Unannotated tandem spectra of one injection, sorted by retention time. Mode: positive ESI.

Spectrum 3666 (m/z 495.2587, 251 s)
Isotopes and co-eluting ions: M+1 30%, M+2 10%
{"peakList": [[69.101,0.048],[98.082,0.048],[112.090,0.096],[116.080,0.048],[117.138,0.096],[120.089,0.096],[175.122,0.144],[181.088,0.048],[186.056,0.048],[305.177,0.192],[391.094,0.096],[417.118,0.096],[433.118,0.096],[495.264,1.000]]}

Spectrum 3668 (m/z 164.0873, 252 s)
{"peakList": [[42.978,0.857],[49.988,1.000],[50.963,0.857],[55.050,0.857],[57.923,0.857],[59.053,0.857],[60.012,0.857],[61.029,1.000],[63.927,0.857],[67.013,1.000],[75.938,1.000],[78.957,1.000],[89.111,1.000],[98.030,1.000]]}

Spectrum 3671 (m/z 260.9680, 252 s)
{"peakList": [[56.965,0.054],[64.009,0.054],[83.001,0.054],[85.031,0.107],[98.979,1.000],[99.980,0.161],[102.969,0.161],[111.007,0.054],[112.927,0.054],[116.007,0.054],[140.020,0.107],[141.046,0.054],[154.935,0.161],[157.080,0.054]]}

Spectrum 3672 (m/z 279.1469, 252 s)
{"peakList": [[57.073,0.174],[98.979,0.181],[110.979,0.051],[116.072,0.044],[136.078,0.052],[149.029,1.000],[201.053,0.116]]}

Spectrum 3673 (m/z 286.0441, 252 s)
{"peakList": [[56.964,0.333],[67.980,0.333],[86.101,0.222],[116.074,0.222],[147.018,0.333],[149.029,0.685],[152.062,0.222],[154.937,0.556],[156.951,0.222],[160.049,0.333],[170.062,0.222],[172.953,0.333],[204.042,1.000],[268.024,0.333]]}

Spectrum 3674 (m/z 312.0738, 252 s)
{"peakList": [[56.970,0.091],[98.979,0.181],[110.919,0.091],[124.045,0.091],[132.106,0.091],[138.957,0.091],[140.043,0.136],[156.974,0.091],[170.054,1.000],[182.988,0.091],[188.063,0.181],[198.982,0.357],[216.992,0.136],[252.060,0.136]]}

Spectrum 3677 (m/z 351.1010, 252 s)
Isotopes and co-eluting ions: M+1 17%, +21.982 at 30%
{"peakList": [[86.099,0.155],[98.980,0.310],[113.991,0.465],[142.031,0.155],[147.013,0.155],[158.024,0.310],[172.003,0.155],[186.012,1.000],[190.972,0.155],[196.049,0.155],[196.942,0.155],[198.953,0.155],[214.960,0.310],[256.977,0.775]]}

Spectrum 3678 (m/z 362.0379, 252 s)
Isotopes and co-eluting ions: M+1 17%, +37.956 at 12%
{"peakList": [[61.972,0.181],[65.096,0.181],[86.100,0.181],[98.976,0.362],[171.056,0.543],[172.946,0.543],[214.960,1.000],[230.079,0.543],[241.997,0.362],[260.968,0.543],[269.969,0.543],[270.982,0.905],[302.174,0.543],[362.033,0.724]]}

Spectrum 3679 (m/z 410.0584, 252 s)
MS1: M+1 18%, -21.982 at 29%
{"peakList": [[86.100,0.058],[159.002,0.039],[204.046,0.058],[214.958,0.170],[216.965,0.039],[230.075,0.058],[237.999,0.039],[252.060,0.078],[328.052,1.000],[346.070,0.058],[369.124,0.058],[410.065,0.039]]}

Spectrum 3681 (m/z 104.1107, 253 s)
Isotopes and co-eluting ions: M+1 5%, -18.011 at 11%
{"peakList": [[44.052,0.287],[45.037,0.259],[58.068,0.752],[59.076,0.072],[60.084,1.000],[104.112,0.100]]}

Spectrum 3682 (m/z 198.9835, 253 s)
{"peakList": [[44.051,0.036],[45.034,0.036],[58.067,0.592],[59.075,0.094],[60.083,1.000],[98.975,0.104],[99.984,0.036],[104.109,0.165],[144.962,0.036]]}

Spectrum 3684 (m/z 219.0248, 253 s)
{"peakList": [[55.056,0.075],[60.047,0.038],[71.952,0.038],[86.100,0.188],[98.977,1.000],[131.065,0.075],[143.145,0.032],[145.084,0.032],[146.067,0.038],[151.072,0.038],[153.130,0.038],[155.946,0.038],[158.940,0.038],[203.149,0.075]]}

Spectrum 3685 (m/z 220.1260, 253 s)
{"peakList": [[59.049,0.259],[60.084,0.259],[69.071,0.389],[70.032,0.259],[72.043,0.389],[85.065,0.259],[86.099,0.259],[89.037,0.648],[90.057,0.519],[98.033,0.389],[98.980,0.648],[105.072,0.259],[115.059,1.000],[133.069,0.519]]}

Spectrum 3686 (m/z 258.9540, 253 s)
{"peakList": [[69.026,0.147],[86.099,0.147],[96.938,0.147],[98.977,1.000],[99.981,0.442],[100.971,0.147],[105.976,0.147],[138.891,0.147],[139.990,0.147],[141.046,0.147],[154.938,0.147],[166.021,0.147],[170.053,0.147],[202.035,0.147]]}

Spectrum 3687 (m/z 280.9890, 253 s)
{"peakList": [[86.099,0.333],[98.975,0.333],[104.106,0.333],[113.009,0.667],[147.957,0.333],[149.025,1.000],[150.034,0.667],[151.029,0.667],[151.185,0.333],[169.112,0.333],[170.043,0.333],[194.937,0.333],[198.986,0.667],[221.092,0.333]]}

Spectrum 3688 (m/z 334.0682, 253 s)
{"peakList": [[67.009,0.333],[86.099,0.333],[98.980,0.333],[104.993,0.667],[131.966,0.333],[132.109,0.333],[138.853,0.333],[144.930,0.333],[147.086,0.333],[176.070,1.000],[214.098,0.667],[215.043,0.333],[225.973,0.333],[316.757,0.667]]}

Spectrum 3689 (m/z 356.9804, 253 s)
{"peakList": [[86.099,0.667],[87.043,0.334],[98.975,0.334],[102.925,0.334],[120.086,0.334],[228.027,1.000],[238.015,1.000],[244.030,0.667],[254.009,0.667],[256.972,0.667],[257.985,0.667],[266.072,0.667],[298.048,0.667],[339.109,1.000]]}

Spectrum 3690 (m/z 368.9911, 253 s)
{"peakList": [[86.097,0.066],[99.122,0.033],[140.071,0.033],[147.020,0.033],[160.049,0.066],[198.971,0.066],[204.040,0.132],[214.962,1.000],[238.000,0.132],[242.949,0.066],[256.979,0.066],[309.145,0.066],[328.047,0.778],[346.057,0.066]]}

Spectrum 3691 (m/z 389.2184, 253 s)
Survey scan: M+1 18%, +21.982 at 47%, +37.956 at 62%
{"peakList": [[80.073,0.250],[86.100,0.750],[112.047,0.500],[129.056,0.500],[147.062,0.250],[167.984,0.250],[169.070,0.250],[176.070,0.500],[214.962,0.500],[226.011,0.500],[258.075,1.000],[301.152,0.500],[328.054,0.750],[346.049,0.500]]}

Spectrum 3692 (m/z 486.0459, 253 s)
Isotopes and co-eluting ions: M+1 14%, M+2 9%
{"peakList": [[98.976,0.250],[132.104,0.250],[166.023,0.250],[174.819,0.250],[233.842,0.250],[243.898,0.250],[256.961,0.250],[303.199,0.250],[312.917,0.250],[327.062,0.250],[328.054,1.000],[341.136,0.500],[355.064,0.750],[414.142,0.500]]}

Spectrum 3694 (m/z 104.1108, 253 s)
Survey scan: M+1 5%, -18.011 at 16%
{"peakList": [[44.052,0.283],[45.038,0.263],[58.068,0.688],[59.076,0.052],[60.084,1.000],[104.112,0.083]]}

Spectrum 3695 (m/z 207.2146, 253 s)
{"peakList": [[44.050,0.031],[45.033,0.034],[58.066,0.270],[60.082,0.353],[104.111,1.000]]}

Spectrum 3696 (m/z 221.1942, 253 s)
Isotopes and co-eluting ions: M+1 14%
{"peakList": [[60.082,0.037],[104.111,1.000]]}

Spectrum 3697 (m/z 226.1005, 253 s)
{"peakList": [[60.082,0.046],[104.109,1.000]]}

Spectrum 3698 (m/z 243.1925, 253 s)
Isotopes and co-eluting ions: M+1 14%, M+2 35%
{"peakList": [[60.082,0.062],[104.111,1.000]]}

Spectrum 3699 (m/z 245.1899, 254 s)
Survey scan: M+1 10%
{"peakList": [[60.082,0.044],[104.111,1.000]]}

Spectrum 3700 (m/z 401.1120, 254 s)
{"peakList": [[86.101,0.249],[104.111,1.000],[132.109,0.124],[137.054,0.249],[142.039,0.124],[170.053,0.249],[173.853,0.124],[226.013,0.249],[270.055,0.373],[302.160,0.373],[320.168,0.249],[341.149,0.249],[357.122,0.249],[383.150,0.722]]}

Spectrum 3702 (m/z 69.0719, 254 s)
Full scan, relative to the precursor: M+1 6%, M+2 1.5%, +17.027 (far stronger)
{"peakList": [[41.039,1.000],[43.975,0.286],[45.990,0.286],[47.911,0.286],[49.496,0.333],[50.044,0.286],[50.391,0.333],[52.953,0.286],[53.916,0.286],[55.890,0.286],[57.615,0.286],[59.158,0.333],[61.225,0.333],[61.908,0.333]]}

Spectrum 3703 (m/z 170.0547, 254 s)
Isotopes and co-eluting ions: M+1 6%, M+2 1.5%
{"peakList": [[40.969,0.200],[54.987,0.200],[56.967,1.000],[69.069,0.200],[71.952,0.400],[78.026,0.200],[81.000,0.200],[83.972,0.200],[88.045,0.200],[92.047,0.200],[93.059,0.400],[115.059,0.400],[122.026,0.400],[124.090,0.400]]}

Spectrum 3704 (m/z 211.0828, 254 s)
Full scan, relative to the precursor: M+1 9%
{"peakList": [[56.965,1.000],[67.984,0.066],[71.954,0.099],[81.999,0.099],[82.978,0.066],[83.979,0.165],[84.960,0.066],[93.997,0.066],[94.981,0.099],[96.995,0.066],[98.978,0.066],[108.016,0.235],[122.029,0.234],[140.042,0.099]]}

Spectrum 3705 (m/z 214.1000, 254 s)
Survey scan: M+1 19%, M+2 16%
{"peakList": [[41.040,0.076],[44.054,0.038],[56.969,0.038],[69.075,0.076],[83.000,1.000],[84.958,0.038],[86.100,0.775],[97.062,0.076],[100.029,0.113],[101.012,0.151],[108.014,0.076],[111.004,0.473],[112.924,0.076],[168.090,0.465]]}

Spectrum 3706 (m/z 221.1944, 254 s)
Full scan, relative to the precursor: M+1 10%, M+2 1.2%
{"peakList": [[60.083,0.040],[104.111,1.000]]}

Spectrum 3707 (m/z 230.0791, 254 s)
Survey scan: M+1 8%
{"peakList": [[56.965,0.049],[60.083,0.037],[98.978,0.402],[104.111,1.000]]}

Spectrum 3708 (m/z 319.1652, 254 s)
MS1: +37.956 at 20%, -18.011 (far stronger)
{"peakList": [[54.986,0.196],[56.965,0.131],[83.977,0.131],[86.099,0.196],[98.979,1.000],[108.013,0.131],[117.891,0.131],[125.030,0.131],[142.019,0.262],[153.025,0.131],[170.055,0.713],[217.051,0.196],[221.027,0.196],[301.157,0.196]]}

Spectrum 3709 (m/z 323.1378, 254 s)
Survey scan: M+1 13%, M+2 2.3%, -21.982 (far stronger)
{"peakList": [[63.975,0.133],[86.098,0.667],[89.116,0.267],[98.978,0.533],[104.111,0.133],[130.064,0.133],[130.973,0.133],[132.114,0.133],[140.037,0.133],[142.034,0.133],[162.067,0.400],[170.055,0.400],[240.995,1.000],[259.006,0.267]]}

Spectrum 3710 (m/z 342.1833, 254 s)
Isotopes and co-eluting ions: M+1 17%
{"peakList": [[56.966,0.058],[83.977,0.037],[140.042,0.068],[153.025,0.151],[170.055,1.000],[188.063,0.109],[283.138,0.041],[284.130,0.059],[301.154,0.563],[319.166,0.045]]}

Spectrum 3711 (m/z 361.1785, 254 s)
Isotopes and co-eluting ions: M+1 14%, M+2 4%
{"peakList": [[56.965,0.104],[83.976,0.041],[98.978,0.482],[140.042,0.032],[153.027,0.152],[170.056,1.000],[188.069,0.117],[230.077,0.406],[283.143,0.053],[284.125,0.069],[301.152,0.644],[319.173,0.059],[320.133,0.074]]}

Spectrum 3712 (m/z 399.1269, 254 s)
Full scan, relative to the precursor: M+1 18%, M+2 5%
{"peakList": [[97.034,0.062],[98.978,0.206],[116.004,0.062],[153.032,0.062],[170.051,0.343],[188.067,0.062],[207.038,0.062],[230.077,0.422],[286.040,0.499],[301.159,0.206],[313.146,0.124],[319.166,0.093],[342.056,0.093],[399.123,1.000]]}

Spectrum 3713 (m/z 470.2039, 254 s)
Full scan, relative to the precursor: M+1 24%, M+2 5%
{"peakList": [[256.018,0.008],[339.110,0.011],[357.114,0.026],[375.127,0.008],[399.139,0.011],[413.659,0.011],[429.130,0.008],[470.201,1.000]]}

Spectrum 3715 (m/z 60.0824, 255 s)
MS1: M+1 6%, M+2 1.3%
{"peakList": [[40.029,0.052],[40.935,0.052],[41.052,0.052],[42.035,0.060],[43.030,0.180],[43.903,0.052],[44.052,1.000],[45.060,0.060],[47.897,0.052],[48.366,0.052],[49.007,0.052],[49.199,0.052],[49.320,0.052],[56.664,0.060]]}

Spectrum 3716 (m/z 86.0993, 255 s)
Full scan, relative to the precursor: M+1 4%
{"peakList": [[41.039,0.235],[42.035,0.462],[43.042,0.031],[44.050,1.000],[56.051,0.843],[57.059,0.463],[58.067,0.044],[70.067,0.197]]}

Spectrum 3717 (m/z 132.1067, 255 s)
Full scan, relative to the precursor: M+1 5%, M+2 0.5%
{"peakList": [[41.040,0.582],[43.055,0.050],[44.050,1.000],[45.034,0.033],[56.051,0.068],[57.059,0.137],[58.067,0.039],[69.073,0.631],[86.099,0.711]]}

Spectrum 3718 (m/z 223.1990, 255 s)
{"peakList": [[44.050,0.100],[56.050,0.130],[57.057,0.126],[60.083,0.049],[69.071,0.879],[86.099,1.000],[98.976,0.130],[99.981,0.049],[104.111,0.600],[105.113,0.460],[106.115,0.363]]}

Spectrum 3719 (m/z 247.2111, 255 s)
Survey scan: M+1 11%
{"peakList": [[104.109,1.000],[106.117,0.049]]}

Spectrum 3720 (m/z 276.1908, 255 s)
{"peakList": [[56.967,0.159],[85.030,0.574],[86.100,0.239],[98.982,0.159],[104.109,0.398],[118.091,0.159],[144.104,0.159],[152.045,0.159],[153.026,0.159],[156.039,0.159],[170.055,1.000],[172.069,0.318],[188.069,0.239],[216.062,0.593]]}

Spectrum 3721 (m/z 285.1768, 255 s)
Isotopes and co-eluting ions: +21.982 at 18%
{"peakList": [[56.965,0.198],[86.098,1.000],[98.978,0.198],[110.085,0.297],[124.044,0.198],[152.059,0.297],[154.077,0.297],[165.058,0.198],[170.055,0.495],[179.061,0.396],[209.268,0.198],[222.141,0.297],[239.181,0.198],[283.148,0.198]]}

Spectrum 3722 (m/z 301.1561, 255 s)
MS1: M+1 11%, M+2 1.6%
{"peakList": [[56.966,0.166],[72.958,0.052],[83.976,0.092],[86.099,0.142],[108.014,0.052],[124.050,0.035],[140.043,0.088],[152.048,0.035],[153.027,0.141],[170.055,1.000],[171.040,0.031],[179.059,0.060],[188.067,0.080]]}

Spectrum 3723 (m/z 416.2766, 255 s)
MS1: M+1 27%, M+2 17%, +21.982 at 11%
{"peakList": [[86.099,0.056],[129.058,0.056],[154.079,0.042],[170.057,0.180],[188.075,0.042],[239.168,0.056],[267.162,0.056],[285.178,1.000],[303.187,0.056],[320.129,0.042]]}

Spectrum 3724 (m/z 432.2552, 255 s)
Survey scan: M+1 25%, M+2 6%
{"peakList": [[86.098,0.035],[132.111,0.070],[170.053,0.118],[188.065,0.035],[258.071,0.035],[284.128,0.053],[285.188,0.103],[287.037,0.035],[301.025,0.035],[301.155,1.000],[303.187,0.053],[312.071,0.053],[319.176,0.183],[337.123,0.035]]}

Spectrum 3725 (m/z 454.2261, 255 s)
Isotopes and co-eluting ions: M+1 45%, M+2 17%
{"peakList": [[58.961,0.052],[63.945,0.052],[154.090,0.052],[170.058,0.052],[177.017,0.052],[188.067,0.052],[201.066,0.052],[205.851,0.052],[211.008,0.052],[301.159,0.262],[319.159,0.105],[323.138,0.210],[341.137,0.157],[454.230,1.000]]}

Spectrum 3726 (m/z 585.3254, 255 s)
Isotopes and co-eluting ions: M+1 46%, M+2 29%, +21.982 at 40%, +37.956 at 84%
{"peakList": [[58.940,0.046],[63.006,0.046],[80.026,0.046],[132.969,0.046],[140.073,0.046],[219.147,0.046],[234.230,0.091],[297.299,0.046],[323.123,0.046],[388.675,0.046],[454.089,0.091],[454.230,1.000],[454.736,0.091],[472.242,0.091]]}

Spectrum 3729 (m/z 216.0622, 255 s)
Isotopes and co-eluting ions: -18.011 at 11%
{"peakList": [[58.065,1.000],[59.075,0.243],[98.978,0.443],[112.991,0.044],[118.091,0.125],[142.028,0.033],[172.069,0.067],[216.060,0.033]]}

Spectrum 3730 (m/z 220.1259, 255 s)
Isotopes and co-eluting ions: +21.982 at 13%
{"peakList": [[43.019,0.248],[57.071,0.180],[59.050,0.117],[67.056,0.169],[69.071,0.119],[70.030,0.245],[72.046,0.604],[73.031,0.095],[85.067,0.332],[90.057,1.000],[95.051,0.240],[98.026,0.480],[124.081,0.448],[142.088,0.167]]}

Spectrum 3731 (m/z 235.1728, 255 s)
{"peakList": [[58.066,0.031],[59.073,0.031],[72.045,0.031],[85.068,0.031],[90.058,0.162],[98.024,0.111],[118.091,1.000],[124.078,0.062],[142.090,0.031]]}

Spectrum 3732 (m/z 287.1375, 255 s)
{"peakList": [[56.967,0.095],[59.075,0.095],[86.098,0.190],[98.980,0.190],[100.074,0.095],[104.112,0.190],[118.089,1.000],[120.086,0.190],[171.053,0.190],[173.003,0.190],[174.046,0.474],[230.065,0.190],[241.130,0.190],[287.137,0.379]]}

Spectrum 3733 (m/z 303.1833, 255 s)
{"peakList": [[82.080,0.250],[86.100,0.500],[98.978,0.500],[104.109,0.500],[172.053,1.000],[185.093,0.500],[196.054,0.500],[197.041,0.500],[204.040,0.500],[214.045,1.000],[241.135,0.500],[243.050,0.750],[262.071,0.500],[287.140,0.500]]}

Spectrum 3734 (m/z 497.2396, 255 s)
{"peakList": [[45.019,0.667],[86.099,0.333],[120.081,0.667],[170.053,0.667],[184.013,0.333],[185.097,0.667],[186.091,0.333],[204.056,0.333],[205.861,0.333],[206.121,0.333],[211.121,0.333],[213.938,0.333],[277.126,0.667],[456.221,1.000]]}

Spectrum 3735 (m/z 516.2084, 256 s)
{"peakList": [[74.994,0.200],[118.958,0.200],[132.076,0.200],[141.113,0.200],[157.026,0.200],[174.996,0.200],[193.797,0.200],[371.082,0.600],[371.757,0.400],[385.142,0.800],[450.673,0.400],[454.239,0.400],[456.227,1.000],[516.215,0.600]]}

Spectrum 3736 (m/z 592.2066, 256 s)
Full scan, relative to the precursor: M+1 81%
{"peakList": [[52.018,0.049],[187.047,0.049],[200.043,0.049],[264.891,0.049],[319.822,0.049],[331.984,0.049],[336.269,0.049],[352.115,0.049],[427.124,0.287],[461.112,1.000],[475.157,0.097],[479.123,0.097],[516.212,0.097],[592.199,0.243]]}

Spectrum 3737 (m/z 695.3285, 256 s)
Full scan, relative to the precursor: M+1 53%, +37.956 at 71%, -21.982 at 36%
{"peakList": [[155.890,0.098],[185.063,0.098],[195.867,0.098],[206.016,0.098],[209.952,0.098],[255.782,0.098],[296.318,0.098],[301.689,0.098],[316.743,0.098],[322.305,0.098],[412.291,0.098],[427.124,0.098],[461.094,0.294],[564.227,1.000]]}

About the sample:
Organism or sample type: Homo sapiens
Instrument: ABI Sciex 6600 TripleTOF
Sample: strain: MCF-7; genotype: wild type; material: breast cancer cells; sample source: MCF-7 cell; treatment: Wild-type; chromatography: Reversed phase; ACQUITY UPLC BEH Amide (100 x 2.1mm,1.7um)
Project: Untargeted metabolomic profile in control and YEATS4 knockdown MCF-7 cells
